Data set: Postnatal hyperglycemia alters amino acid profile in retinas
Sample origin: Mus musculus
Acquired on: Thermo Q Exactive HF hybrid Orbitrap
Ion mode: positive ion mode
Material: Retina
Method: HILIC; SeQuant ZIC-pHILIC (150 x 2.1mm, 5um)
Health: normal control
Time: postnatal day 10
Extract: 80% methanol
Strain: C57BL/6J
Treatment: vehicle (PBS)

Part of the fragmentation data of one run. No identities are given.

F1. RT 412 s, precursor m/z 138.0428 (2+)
55.0298 = 21
56.0332 = 12
82.0408 = 19
83.0441 = 24
94.0407 = 16
95.0376 = 14
95.0440 = 59
110.0354 = 37
111.0390 = 97
120.0397 = 100

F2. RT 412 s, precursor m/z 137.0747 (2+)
55.0299 = 23
67.0298 = 10
82.0406 = 29
92.0249 = 10
94.0405 = 55
110.0353 = 100
119.0355 = 95

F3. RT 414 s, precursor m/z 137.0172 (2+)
55.0299 = 24
67.0299 = 10
82.0407 = 31
92.0249 = 8
94.0406 = 52
110.0354 = 100
119.0356 = 93

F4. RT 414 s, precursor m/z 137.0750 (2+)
55.0299 = 24
67.0298 = 9
82.0407 = 29
92.0251 = 8
94.0406 = 56
110.0353 = 100
119.0356 = 91

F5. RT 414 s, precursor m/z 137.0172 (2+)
55.0299 = 25
67.0298 = 11
82.0407 = 27
92.0250 = 8
94.0406 = 54
110.0354 = 100
119.0355 = 97

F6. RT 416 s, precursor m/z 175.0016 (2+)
99.0905 = 2
110.0782 = 16
111.0813 = 3
128.1014 = 100
129.1047 = 8
139.0764 = 3
157.0864 = 3

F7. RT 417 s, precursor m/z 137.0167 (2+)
55.0298 = 26
67.0298 = 11
82.0406 = 29
92.0252 = 8
94.0405 = 58
110.0353 = 100
119.0355 = 100

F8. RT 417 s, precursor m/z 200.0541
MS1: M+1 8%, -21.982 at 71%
156.9903 = 2
159.0278 = 100

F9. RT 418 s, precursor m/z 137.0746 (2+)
55.0299 = 24
67.0298 = 10
82.0407 = 29
83.0244 = 5
92.0250 = 9
94.0406 = 60
110.0353 = 100
119.0356 = 96

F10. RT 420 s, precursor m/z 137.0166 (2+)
55.0298 = 22
67.0298 = 11
82.0407 = 28
92.0249 = 6
94.0405 = 58
110.0353 = 100
119.0355 = 98

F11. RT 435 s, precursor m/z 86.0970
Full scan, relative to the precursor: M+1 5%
56.5489 = 13
57.2350 = 14
66.7148 = 11
75.4241 = 11
86.0972 = 100

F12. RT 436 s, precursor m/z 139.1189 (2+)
81.0452 = 3
92.1108 = 100
139.1189 = 4

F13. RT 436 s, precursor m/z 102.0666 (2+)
58.0657 = 100
74.0972 = 75
87.5128 = 61
105.6666 = 69
114.5979 = 66
115.4055 = 77

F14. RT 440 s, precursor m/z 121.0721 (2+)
53.7624 = 4
61.0404 = 100
67.8349 = 3
88.3559 = 4
91.1138 = 4
114.9196 = 4

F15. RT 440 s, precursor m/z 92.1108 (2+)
52.6070 = 27
53.8487 = 30
56.0130 = 36
57.4821 = 25
72.6269 = 27
75.0083 = 28
76.6990 = 30
78.3318 = 31
92.1106 = 100
94.5894 = 25

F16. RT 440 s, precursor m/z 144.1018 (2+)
58.0659 = 13
60.0434 = 2
62.6584 = 2
63.2941 = 1
74.3129 = 2
84.0814 = 10
95.6328 = 1
100.5326 = 2
103.6781 = 2
144.1020 = 100

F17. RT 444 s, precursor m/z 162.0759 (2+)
56.0502 = 27
84.0451 = 100
116.0710 = 68
130.0501 = 35
145.0495 = 12
162.0761 = 17

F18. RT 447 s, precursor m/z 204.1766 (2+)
57.0343 = 3
60.0815 = 19
85.0290 = 100
144.1019 = 3
145.0496 = 18

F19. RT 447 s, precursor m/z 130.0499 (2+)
56.0504 = 7
84.0450 = 100
84.0814 = 3
130.0501 = 14

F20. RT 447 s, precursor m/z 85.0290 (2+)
51.2910 = 3
57.0344 = 11
62.0266 = 4
68.5892 = 3
71.5563 = 3
85.0291 = 100
96.8798 = 3
97.1480 = 3

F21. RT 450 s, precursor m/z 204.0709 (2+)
57.0343 = 3
60.0815 = 20
85.0290 = 100
144.1020 = 3
145.0496 = 18

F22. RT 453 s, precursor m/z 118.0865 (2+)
58.0659 = 33
59.0737 = 26
62.6576 = 1
118.0866 = 100
133.8434 = 1

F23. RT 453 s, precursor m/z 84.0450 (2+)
56.0503 = 62
63.3148 = 3
84.0451 = 100
91.8275 = 3

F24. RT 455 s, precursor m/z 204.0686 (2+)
57.0343 = 3
60.0816 = 20
85.0291 = 100
144.1021 = 3
145.0496 = 19

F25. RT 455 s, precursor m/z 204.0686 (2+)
57.0343 = 4
60.0816 = 18
85.0291 = 100
144.1022 = 2
145.0497 = 16

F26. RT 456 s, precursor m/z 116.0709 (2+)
56.0503 = 85
66.5796 = 4
70.0660 = 4
70.3513 = 3
81.5896 = 3
84.0451 = 100
100.5354 = 4
116.0708 = 5

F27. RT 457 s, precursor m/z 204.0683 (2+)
57.0343 = 3
60.0816 = 19
85.0291 = 100
144.1020 = 3
145.0496 = 19

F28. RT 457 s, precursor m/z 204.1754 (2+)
57.0343 = 3
60.0816 = 20
85.0291 = 100
144.1019 = 3
145.0497 = 20

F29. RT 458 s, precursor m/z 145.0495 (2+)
57.0344 = 8
62.9298 = 55
71.0498 = 11
85.0291 = 100
95.0134 = 26
99.0448 = 45
113.0238 = 10
121.9664 = 89
127.0392 = 8
145.0498 = 46

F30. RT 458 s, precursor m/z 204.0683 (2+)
57.0343 = 3
60.0816 = 18
85.0291 = 100
144.1019 = 2
145.0497 = 18

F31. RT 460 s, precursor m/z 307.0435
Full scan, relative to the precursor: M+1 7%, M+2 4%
64.8819 = 4
175.0022 = 21
201.9414 = 4
205.9962 = 4
215.7695 = 19
279.2491 = 6
307.0440 = 100

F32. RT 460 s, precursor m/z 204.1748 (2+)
57.0343 = 3
60.0815 = 19
85.0290 = 100
144.1019 = 2
145.0496 = 16

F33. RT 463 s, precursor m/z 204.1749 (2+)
57.0343 = 3
60.0815 = 20
85.0291 = 100
144.1021 = 3
145.0496 = 19

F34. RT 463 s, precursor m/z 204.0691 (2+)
57.0343 = 3
60.0816 = 20
85.0290 = 100
144.1020 = 3
145.0496 = 19

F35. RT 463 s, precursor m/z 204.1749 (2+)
57.0342 = 3
60.0816 = 22
85.0291 = 100
144.1021 = 3
145.0497 = 22

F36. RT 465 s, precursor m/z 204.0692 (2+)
57.0343 = 3
60.0816 = 20
85.0291 = 100
144.1020 = 3
145.0497 = 20

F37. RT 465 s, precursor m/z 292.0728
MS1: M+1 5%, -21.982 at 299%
94.0230 = 2
125.8723 = 3
157.0836 = 3
159.0280 = 100
160.0319 = 96
226.1874 = 3
292.0732 = 70

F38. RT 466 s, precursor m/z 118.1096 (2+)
58.0659 = 100
59.0737 = 81

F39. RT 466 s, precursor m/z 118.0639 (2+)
58.0659 = 100
59.0737 = 85

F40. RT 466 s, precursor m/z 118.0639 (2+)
58.0659 = 100
59.0737 = 84

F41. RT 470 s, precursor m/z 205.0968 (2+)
60.0815 = 21
61.0849 = 10
85.0291 = 100
86.0324 = 71
91.0549 = 6
118.0654 = 25
145.0495 = 11
146.0519 = 10
146.0604 = 18
188.0706 = 97

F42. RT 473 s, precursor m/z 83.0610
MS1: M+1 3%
83.0611 = 100

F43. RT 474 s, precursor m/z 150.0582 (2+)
56.0503 = 100
61.0114 = 61
74.0244 = 6
74.0607 = 7
84.0451 = 4
87.0270 = 10
102.0555 = 22
104.0533 = 97
133.0319 = 66
150.0584 = 14

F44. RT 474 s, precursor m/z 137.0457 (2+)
55.0298 = 3
67.0298 = 1
82.0407 = 3
92.0251 = 1
94.0406 = 5
110.0353 = 11
112.0508 = 1
119.0355 = 9
137.0458 = 100

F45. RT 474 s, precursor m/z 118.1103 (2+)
58.0659 = 100
59.0737 = 86

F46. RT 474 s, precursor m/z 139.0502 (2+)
74.0874 = 14
92.1108 = 100
93.0453 = 9
95.0610 = 5
121.0400 = 17
139.0503 = 25

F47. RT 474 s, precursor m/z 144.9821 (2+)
56.6108 = 2
62.9298 = 53
87.4060 = 2
103.6925 = 2
103.9561 = 2
111.4996 = 2
121.9664 = 100
133.8418 = 3
144.9823 = 13
158.3510 = 2

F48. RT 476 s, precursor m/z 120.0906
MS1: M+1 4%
58.0659 = 29
59.0692 = 4
59.0737 = 24
60.0729 = 2
60.0770 = 5
85.9313 = 2
120.0911 = 100

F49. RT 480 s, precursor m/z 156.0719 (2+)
60.0573 = 100
63.0181 = 59
77.0281 = 5
78.0678 = 5
89.0423 = 3
91.0404 = 8
107.0659 = 21
109.0637 = 90
138.0486 = 60
156.0721 = 16

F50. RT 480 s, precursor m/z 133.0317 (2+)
53.0395 = 6
57.0342 = 5
58.9958 = 12
61.0114 = 74
85.0112 = 8
85.0290 = 13
87.0269 = 100
87.1003 = 7
105.0373 = 5
133.0319 = 54

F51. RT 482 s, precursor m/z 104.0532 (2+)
56.0503 = 39
61.0114 = 100
86.0605 = 2

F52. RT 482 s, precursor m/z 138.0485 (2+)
60.0444 = 5
61.0025 = 10
63.0181 = 81
89.0248 = 6
89.0424 = 11
91.0404 = 100
94.0655 = 9
109.0505 = 6
110.0603 = 6
138.0480 = 38

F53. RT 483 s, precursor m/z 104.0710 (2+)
56.0503 = 43
61.0114 = 100

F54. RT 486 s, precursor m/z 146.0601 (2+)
56.5482 = 5
62.6572 = 5
63.5071 = 5
83.0660 = 4
89.6174 = 4
91.0548 = 34
117.0574 = 7
118.0655 = 100
133.8398 = 5
146.0602 = 39

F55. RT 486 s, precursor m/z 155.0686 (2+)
59.0540 = 82
59.0603 = 20
60.0573 = 36
62.0147 = 32
63.0181 = 58
106.0625 = 18
108.0601 = 100
109.0637 = 20
137.0453 = 77
155.0692 = 16

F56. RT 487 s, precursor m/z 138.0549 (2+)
57.0526 = 4
60.0442 = 4
61.0025 = 7
63.0181 = 42
89.0424 = 8
91.0403 = 55
92.0502 = 9
94.0657 = 16
110.0606 = 11
138.0561 = 100

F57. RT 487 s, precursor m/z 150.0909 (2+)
56.0503 = 100
61.0114 = 64
74.0243 = 5
74.0608 = 6
84.0451 = 3
87.0270 = 9
102.0555 = 24
104.0533 = 94
133.0319 = 65

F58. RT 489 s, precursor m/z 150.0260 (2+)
56.0503 = 100
61.0114 = 63
74.0244 = 6
74.0607 = 6
84.0452 = 3
85.0289 = 2
87.0269 = 9
102.0555 = 23
104.0533 = 97
133.0319 = 66

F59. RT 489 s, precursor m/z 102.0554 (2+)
56.0503 = 100
58.1933 = 4
74.0244 = 35
74.0607 = 21
74.0970 = 8
76.1801 = 4
84.0449 = 10
85.0290 = 5
102.0555 = 30
115.4062 = 6

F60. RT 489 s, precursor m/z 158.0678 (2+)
60.0574 = 100
65.0139 = 44
78.0677 = 5
107.0657 = 18
111.0596 = 77
112.0590 = 10
124.7676 = 5
130.0659 = 8
140.0438 = 44
158.0667 = 19

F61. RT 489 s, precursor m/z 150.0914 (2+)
56.0503 = 94
61.0114 = 55
74.0243 = 6
74.0608 = 6
84.0449 = 3
85.0290 = 2
87.0269 = 8
102.0555 = 23
104.0533 = 100
133.0319 = 66

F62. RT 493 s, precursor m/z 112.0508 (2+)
52.0191 = 1
67.0299 = 1
68.0137 = 2
69.0455 = 8
79.1402 = 1
94.0405 = 4
95.0246 = 26
95.0609 = 4
112.0510 = 100
115.4047 = 2

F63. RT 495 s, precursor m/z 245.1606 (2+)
70.0659 = 22
71.0611 = 13
112.0510 = 9
113.0548 = 7
115.0870 = 7
157.0972 = 10
158.0813 = 14
175.1078 = 11
214.1188 = 9
245.1611 = 100

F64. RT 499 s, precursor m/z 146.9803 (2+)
56.8214 = 6
58.3902 = 6
62.2132 = 7
64.9280 = 56
67.3528 = 6
70.0294 = 6
88.7156 = 7
107.3256 = 6
123.9646 = 100
146.9815 = 12

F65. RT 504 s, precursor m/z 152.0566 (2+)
55.0298 = 2
56.0503 = 2
82.0405 = 2
106.0490 = 2
107.0355 = 1
109.0512 = 1
110.0354 = 9
128.0457 = 3
135.0302 = 13
152.0568 = 100

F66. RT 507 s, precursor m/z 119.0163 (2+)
55.0185 = 13
58.1895 = 6
61.0114 = 7
73.0292 = 97
74.9906 = 46
75.0271 = 11
75.4333 = 5
77.0063 = 100
89.2050 = 5
119.0167 = 35

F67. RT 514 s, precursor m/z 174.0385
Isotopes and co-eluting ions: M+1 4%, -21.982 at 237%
50.9394 = 1
83.0376 = 1
115.0757 = 4
174.0387 = 100

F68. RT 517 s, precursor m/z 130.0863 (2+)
56.0503 = 6
84.0815 = 100
130.0865 = 29

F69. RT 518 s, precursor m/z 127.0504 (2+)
81.0454 = 100
84.0815 = 4
85.0516 = 6
88.3532 = 2
99.0559 = 2
127.0505 = 22

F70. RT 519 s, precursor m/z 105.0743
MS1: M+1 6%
58.0660 = 34
59.0693 = 100
105.0745 = 19

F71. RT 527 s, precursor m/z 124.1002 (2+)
59.0684 = 24
61.0652 = 2
77.0920 = 100
83.0610 = 5

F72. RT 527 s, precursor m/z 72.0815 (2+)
53.0394 = 4
55.0550 = 100
56.0502 = 4
57.0581 = 26
72.0815 = 62

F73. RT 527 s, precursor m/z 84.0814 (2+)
52.5652 = 1
55.0551 = 3
56.0503 = 24
67.0551 = 2
79.5394 = 2
84.0815 = 100
95.6773 = 2
100.0529 = 1

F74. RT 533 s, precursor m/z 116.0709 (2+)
70.0659 = 100
116.0710 = 16

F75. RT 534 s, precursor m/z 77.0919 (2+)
57.0528 = 3
59.0684 = 100
61.0652 = 21
77.0920 = 52

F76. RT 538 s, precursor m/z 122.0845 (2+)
75.0762 = 100
122.0846 = 19

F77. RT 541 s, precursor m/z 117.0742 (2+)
70.0659 = 25
71.0692 = 100
117.0744 = 24

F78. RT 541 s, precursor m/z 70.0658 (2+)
68.0501 = 2
70.0659 = 100

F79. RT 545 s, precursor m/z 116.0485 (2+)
70.0659 = 100

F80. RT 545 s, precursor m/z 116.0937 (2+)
70.0659 = 100

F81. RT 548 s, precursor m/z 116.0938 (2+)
70.0658 = 100

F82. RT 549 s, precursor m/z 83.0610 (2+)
50.8350 = 50
56.5289 = 47
57.4556 = 50
83.0608 = 100
88.3557 = 62

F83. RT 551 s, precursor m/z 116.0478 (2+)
70.0658 = 100

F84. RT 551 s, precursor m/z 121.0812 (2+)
74.0728 = 100
74.0791 = 21
75.0764 = 14
121.0806 = 18

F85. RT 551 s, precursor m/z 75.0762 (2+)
73.0606 = 1
75.0763 = 100

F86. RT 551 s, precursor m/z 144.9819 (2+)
59.6637 = 3
62.9298 = 47
75.6403 = 2
100.5314 = 4
121.9664 = 100
129.1886 = 3
133.8424 = 3
144.9821 = 10

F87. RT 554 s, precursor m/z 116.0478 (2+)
70.0658 = 100

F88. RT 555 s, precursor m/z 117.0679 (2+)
70.0659 = 29
71.0692 = 100

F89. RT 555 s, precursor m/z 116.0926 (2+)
70.0659 = 100

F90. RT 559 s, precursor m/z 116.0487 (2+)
70.0659 = 100

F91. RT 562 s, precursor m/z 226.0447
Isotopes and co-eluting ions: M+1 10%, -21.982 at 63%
55.0549 = 1
188.2371 = 1
215.0546 = 10
215.0796 = 2
226.0452 = 100

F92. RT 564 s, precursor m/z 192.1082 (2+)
57.0527 = 2
98.0783 = 52
101.0698 = 21
114.0729 = 4
127.0763 = 24
130.0678 = 28
145.0996 = 100
156.0744 = 17
174.0850 = 72
192.1082 = 10

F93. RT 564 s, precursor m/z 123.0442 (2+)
53.0394 = 11
59.4831 = 2
75.0759 = 3
77.0391 = 5
90.6846 = 2
95.0498 = 100
105.0449 = 7
123.0440 = 32

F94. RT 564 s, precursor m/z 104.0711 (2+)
57.0343 = 5
58.0659 = 100
63.9232 = 3
69.8126 = 4
86.0605 = 11
87.0448 = 4
88.3577 = 4
104.0710 = 11
121.1632 = 4
123.1026 = 3

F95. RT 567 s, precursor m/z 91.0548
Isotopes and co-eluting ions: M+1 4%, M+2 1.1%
65.0393 = 25
76.5684 = 5
91.0548 = 100

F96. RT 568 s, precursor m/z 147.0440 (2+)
64.9280 = 12
65.0394 = 15
84.4300 = 4
91.0549 = 52
100.0760 = 4
101.0796 = 16
103.0544 = 5
119.0495 = 100
123.9648 = 18
147.0443 = 35

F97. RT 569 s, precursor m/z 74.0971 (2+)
51.2921 = 1
52.8915 = 1
57.0339 = 1
57.0457 = 1
57.0707 = 3
57.8215 = 1
61.3193 = 1
67.5256 = 2
74.0971 = 100
78.2679 = 1

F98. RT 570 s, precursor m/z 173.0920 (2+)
70.0659 = 100
129.0646 = 4
173.0923 = 22

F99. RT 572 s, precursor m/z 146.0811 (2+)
60.0815 = 11
82.0658 = 6
87.0447 = 16
100.0762 = 100
128.0708 = 4
146.0813 = 43

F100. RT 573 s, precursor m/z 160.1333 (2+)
53.0393 = 1
55.0550 = 21
58.0659 = 1
59.0499 = 5
60.0816 = 28
83.0499 = 6
100.0761 = 1
101.0602 = 27
160.1333 = 100
